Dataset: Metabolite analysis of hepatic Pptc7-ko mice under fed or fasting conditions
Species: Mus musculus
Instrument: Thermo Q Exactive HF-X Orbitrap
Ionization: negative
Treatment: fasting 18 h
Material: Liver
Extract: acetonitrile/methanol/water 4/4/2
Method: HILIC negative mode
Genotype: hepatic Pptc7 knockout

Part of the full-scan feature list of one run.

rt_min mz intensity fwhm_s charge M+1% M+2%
16.43 76.9689 1.3e6 11 - - -
16.46 172.9139 6.6e5 9 - - -
16.47 155.0352 1.0e6 30 - - -
16.50 95.9791 1.6e6 26 - - -
16.51 140.9852 1.5e6 23 - - -
16.51 154.9662 1.0e6 10 - - -
16.51 172.9163 8.8e5 11 - - -
16.51 133.0132 8.5e5 43 - - -
16.53 155.1243 2.0e6 46 - - -
16.53 173.1027 1.8e6 46 - - -
16.54 374.8614 7.2e5 86 - - -
16.55 173.0001 7.5e5 21 - - -
16.59 136.9902 2.7e6 6 - - -
16.59 140.9852 1.5e6 5 - - -
16.60 95.9791 1.5e6 7 - - -
16.61 91.0291 1.1e6 12 - - -
16.62 431.8346 4.8e6 373 - - -
16.62 432.8318 3.6e6 372 - - -
16.62 510.8096 3.0e6 338 - - -
16.62 352.8570 2.5e6 401 - - -
16.62 373.8970 1.6e6 388 - - -
16.62 414.8210 1.3e6 287 1 27 -
16.62 450.8428 1.2e6 138 - - -
16.62 76.9689 1.2e6 9 - - -
16.63 364.8888 2.0e6 427 - - -
16.63 155.1285 7.2e5 24 - - -
16.63 173.1075 6.5e5 13 - - -
16.64 172.9137 6.9e5 9 - - -
16.67 154.9644 8.9e5 8 - - -
16.68 288.9087 2.9e6 485 - - -
16.68 209.9335 1.4e6 476 - - -
16.70 140.9852 1.4e6 6 - - -
16.71 155.0373 8.4e5 6 - - -
16.72 313.8976 1.5e6 338 - - -
16.74 82.9530 4.4e6 58 - - -
16.75 140.9852 1.5e6 7 - - -
16.75 91.0291 1.2e6 5 - - -
16.79 76.9689 1.4e6 11 - - -
16.82 234.9283 2.3e6 479 - - -
16.86 91.0291 1.1e6 14 - - -
16.95 76.9689 1.2e6 8 - - -
16.95 136.9902 2.7e6 19 - - -
16.96 136.9349 7.2e5 24 - - -
16.99 120.0373 1.2e6 48 - - -
16.99 451.8744 1.0e6 227 - - -
17.02 76.9688 1.3e6 3 - - -
17.04 140.9852 1.6e6 13 - - -
17.04 449.8454 1.5e6 339 - - -
17.04 511.8089 8.9e5 125 - - -
17.05 136.9902 2.8e6 7 - - -
17.05 95.9791 1.8e6 6 - - -
17.07 103.0390 1.2e6 58 - - -
17.08 76.9689 1.3e6 13 - - -
17.08 154.9658 1.0e6 22 - - -
17.13 448.8457 4.4e6 397 - - -
17.13 552.7664 2.2e6 308 - - -
17.14 610.7897 8.5e5 49 - - -
17.17 91.0291 1.2e6 10 - - -
17.17 295.8871 1.1e6 355 - - -
17.17 155.0373 8.6e5 5 - - -
17.17 172.9999 8.0e5 5 - - -
17.18 175.9534 8.7e5 470 - - -
17.19 154.9667 9.5e5 12 - - -
17.19 136.9902 2.8e6 12 - - -
17.23 172.9170 7.7e5 13 - - -
17.26 227.1007 6.6e5 6 - - -
17.27 140.9852 1.3e6 5 - - -
17.27 76.9681 9.0e5 3 - - -
17.30 140.9851 1.2e6 3 - - -
17.30 154.9644 1.0e6 19 - - -
17.30 136.9349 7.6e5 37 - - -
17.35 172.8096 2.9e6 24 - - -
17.35 155.1243 2.4e6 24 - - -
17.35 173.1026 2.1e6 24 - - -
17.35 232.6936 1.6e6 10 - - -
17.35 233.1519 1.2e6 10 - - -
17.35 141.1231 1.1e6 10 - - -
17.35 310.5458 6.7e5 47 - - -
17.35 94.9194 6.7e5 50 - - -
17.39 140.9852 1.4e6 7 - - -
17.41 155.0353 1.0e6 25 - - -
17.41 172.9978 8.6e5 15 - - -
17.42 76.9689 1.2e6 3 - - -
17.43 136.9902 2.5e6 7 - - -
17.45 82.9531 4.4e6 22 - - -
17.47 140.9852 1.3e6 3 - - -
17.47 172.9144 8.3e5 20 - - -
17.49 76.9689 1.3e6 16 - - -
17.51 157.0050 2.9e6 519 - - -
17.52 234.9827 7.9e5 358 - - -
17.53 293.9448 2.8e6 479 - - -
17.53 629.7457 1.7e6 183 - - -
17.56 136.9901 2.6e6 2 - - -
17.56 553.7653 7.5e5 61 - - -
17.57 91.0291 1.3e6 34 - - -
17.59 88.0393 6.3e5 76 - - -
17.62 140.9852 1.5e6 5 - - -
17.62 75.0077 7.2e5 143 - - -
17.68 234.9754 2.4e6 502 - - -
17.70 154.9677 6.3e5 5 - - -
